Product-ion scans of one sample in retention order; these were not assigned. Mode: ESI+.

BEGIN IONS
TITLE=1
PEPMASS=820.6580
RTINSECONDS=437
762.5999 100
184.0728 14
635.5905 11
679.5649 10
END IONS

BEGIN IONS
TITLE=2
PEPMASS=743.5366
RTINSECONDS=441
743.5420 100
543.4692 12
602.5189 6
602.6107 5
580.5417 5
700.5019 5
588.5413 4
542.4533 4
213.1153 3
579.5417 2
584.5787 2
184.0711 2
628.5479 2
164.0090 2
628.5239 1
602.5738 1
584.5554 1
700.4717 1
708.5777 1
429.2367 1
699.4940 1
587.5278 1
470.3573 1
120.9622 1
339.2843 1
700.5229 1
602.5406 1
588.5609 1
580.5074 1
END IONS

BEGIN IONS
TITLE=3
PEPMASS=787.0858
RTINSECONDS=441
184.0727 100
185.0775 8
396.4590 5
768.6452 5
END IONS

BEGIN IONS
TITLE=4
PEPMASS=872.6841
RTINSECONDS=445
687.6287 100
814.6344 15
END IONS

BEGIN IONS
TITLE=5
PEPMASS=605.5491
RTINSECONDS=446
605.5508 100
327.3833 21
326.3786 16
265.2530 1
335.1836 1
603.6264 1
END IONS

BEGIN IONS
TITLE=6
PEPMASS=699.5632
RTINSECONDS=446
579.5435 100
601.5275 84
59.0622 59
609.2676 18
552.4654 17
132.1337 12
END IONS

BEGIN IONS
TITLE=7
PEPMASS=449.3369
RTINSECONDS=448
449.3429 100
59.0626 60
368.3492 2
END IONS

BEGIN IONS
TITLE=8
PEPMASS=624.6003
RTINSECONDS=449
624.6047 100
606.5802 25
264.2718 12
588.5758 12
59.0620 10
548.5319 4
353.2672 3
252.2687 3
250.2517 3
576.5875 2
607.3944 2
282.2848 2
566.5874 2
607.4976 1
278.2746 1
576.5641 1
326.2839 1
121.1014 1
381.2960 1
588.5409 1
588.6022 1
519.4357 1
236.2331 1
END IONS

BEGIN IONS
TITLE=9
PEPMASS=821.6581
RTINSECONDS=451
763.6034 100
762.5826 51
638.5860 31
636.5970 13
761.4159 11
680.5654 11
184.0719 10
659.6187 5
634.5869 4
END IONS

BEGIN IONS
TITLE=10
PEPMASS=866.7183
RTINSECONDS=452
866.7134 100
790.6576 14
628.6050 5
184.0730 4
808.6696 3
779.5645 2
646.6154 1
681.5836 1
59.0633 1
610.5933 1
262.0499 1
262.2552 1
264.2708 1
784.5961 1
831.6529 1
END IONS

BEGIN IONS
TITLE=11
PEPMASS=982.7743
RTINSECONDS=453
982.7807 100
175.1188 49
924.6417 6
922.6310 4
663.4445 4
319.1966 3
685.4215 3
320.2086 2
922.6558 2
922.5555 2
END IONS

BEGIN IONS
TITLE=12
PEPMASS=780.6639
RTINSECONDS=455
389.3048 100
639.5712 71
417.3364 55
392.2926 44
391.3202 42
364.2605 21
390.2775 19
762.5798 8
512.3114 6
540.3495 3
307.2985 3
294.3165 3
118.1217 3
END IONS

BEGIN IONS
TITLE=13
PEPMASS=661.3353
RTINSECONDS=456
339.2885 100
340.2941 91
644.5372 74
626.5268 34
362.2770 24
361.2717 18
287.2374 16
288.2403 15
269.2261 14
313.2708 10
270.2292 9
203.1803 8
387.2879 7
388.2959 7
314.2737 7
204.1832 6
607.4016 4
265.2539 4
259.2424 3
157.1001 3
END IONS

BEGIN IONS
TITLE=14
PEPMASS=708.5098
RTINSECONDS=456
708.5133 100
663.4548 61
607.3930 31
551.3300 20
495.2692 15
439.2025 4
END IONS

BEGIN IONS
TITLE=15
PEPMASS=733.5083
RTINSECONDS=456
733.5101 100
71.0622 14
184.0727 5
341.2969 3
340.2936 2
339.2931 1
592.5636 1
342.2955 1
369.3275 1
393.2994 1
185.0757 1
394.3055 1
392.2974 1
564.5355 1
592.5425 1
365.2715 1
591.5654 1
368.3261 1
END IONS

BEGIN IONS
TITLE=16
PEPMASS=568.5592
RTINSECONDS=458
568.5658 100
550.5554 73
284.2962 16
266.2842 8
532.5586 4
467.5020 3
302.3080 2
END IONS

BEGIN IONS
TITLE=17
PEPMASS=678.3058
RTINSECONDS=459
661.4474 100
607.3826 88
580.5380 77
241.2004 62
663.4509 41
607.4243 39
661.4837 31
291.2278 27
580.5804 19
563.4960 19
133.0800 9
END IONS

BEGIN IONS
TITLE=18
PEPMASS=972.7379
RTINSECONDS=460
972.7432 100
954.7298 61
630.6050 53
612.6034 22
264.2724 20
954.8318 14
630.6423 11
954.6980 9
630.5804 6
600.5953 4
264.2584 4
END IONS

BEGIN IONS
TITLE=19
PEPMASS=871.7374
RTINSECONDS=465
813.6851 100
871.7341 17
184.0725 15
END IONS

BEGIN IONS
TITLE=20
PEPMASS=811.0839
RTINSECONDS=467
751.5793 100
630.6136 75
627.5896 51
648.6342 29
184.0729 27
792.6724 27
752.5746 21
648.6110 21
264.2667 19
649.6302 14
631.6267 14
628.6018 12
792.7095 11
627.5517 9
626.5670 8
265.2737 8
628.5331 7
752.4950 7
750.5753 7
793.6611 6
793.6979 6
669.5693 6
618.6238 6
602.5732 5
751.6204 5
146.9825 4
END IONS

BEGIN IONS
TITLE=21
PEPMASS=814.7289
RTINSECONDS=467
184.0734 100
185.0766 33
796.6796 15
812.0862 7
652.6270 5
125.0002 5
634.6109 4
END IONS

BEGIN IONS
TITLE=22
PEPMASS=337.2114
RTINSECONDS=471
59.0632 100
279.0909 19
END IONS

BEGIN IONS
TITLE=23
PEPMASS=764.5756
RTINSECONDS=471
663.4585 100
579.5368 76
102.1278 36
184.0705 26
607.4041 23
184.0807 21
185.0757 16
537.4894 16
551.3258 14
210.1429 10
623.5031 10
439.1860 6
762.1605 6
495.2731 5
60.0842 4
607.3726 4
END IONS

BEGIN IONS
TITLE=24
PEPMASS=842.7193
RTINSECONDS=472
184.0734 100
766.6575 90
604.6013 39
784.6664 25
264.2698 12
586.5954 9
59.0632 9
622.6163 5
839.9989 4
END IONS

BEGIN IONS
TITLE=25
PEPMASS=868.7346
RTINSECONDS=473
868.7347 100
792.6731 39
630.6203 17
810.6817 12
264.2689 5
612.6101 4
59.0632 4
648.6254 3
END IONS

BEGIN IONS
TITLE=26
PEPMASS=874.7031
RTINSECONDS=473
689.6448 100
816.6509 25
END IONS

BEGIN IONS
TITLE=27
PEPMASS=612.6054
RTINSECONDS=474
577.5165 100
339.2887 58
313.2727 56
264.2680 19
595.5310 9
END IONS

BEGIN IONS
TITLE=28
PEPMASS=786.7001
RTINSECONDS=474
768.6641 100
606.6103 33
264.2681 12
605.6056 11
265.2719 11
588.6011 9
604.6017 5
624.6222 4
266.2753 3
END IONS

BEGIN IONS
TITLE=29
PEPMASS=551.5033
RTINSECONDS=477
551.5023 100
495.2802 9
493.5087 8
383.1404 5
533.5522 3
495.2546 2
533.5194 2
267.2591 2
439.2213 2
109.1042 2
71.0881 1
327.0896 1
298.3461 1
END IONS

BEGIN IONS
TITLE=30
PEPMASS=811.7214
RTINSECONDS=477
793.6761 100
631.6231 41
613.6124 13
264.2687 11
630.6181 7
265.2716 7
752.5949 7
649.6307 6
262.2531 5
END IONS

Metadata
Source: Mus musculus
Study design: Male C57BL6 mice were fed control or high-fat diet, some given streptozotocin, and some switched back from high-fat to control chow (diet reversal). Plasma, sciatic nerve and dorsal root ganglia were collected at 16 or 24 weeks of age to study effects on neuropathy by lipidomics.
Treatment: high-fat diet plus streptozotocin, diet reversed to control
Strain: C57BL/6
Time: 24 weeks of age
Material: dorsal root ganglia
Dataset: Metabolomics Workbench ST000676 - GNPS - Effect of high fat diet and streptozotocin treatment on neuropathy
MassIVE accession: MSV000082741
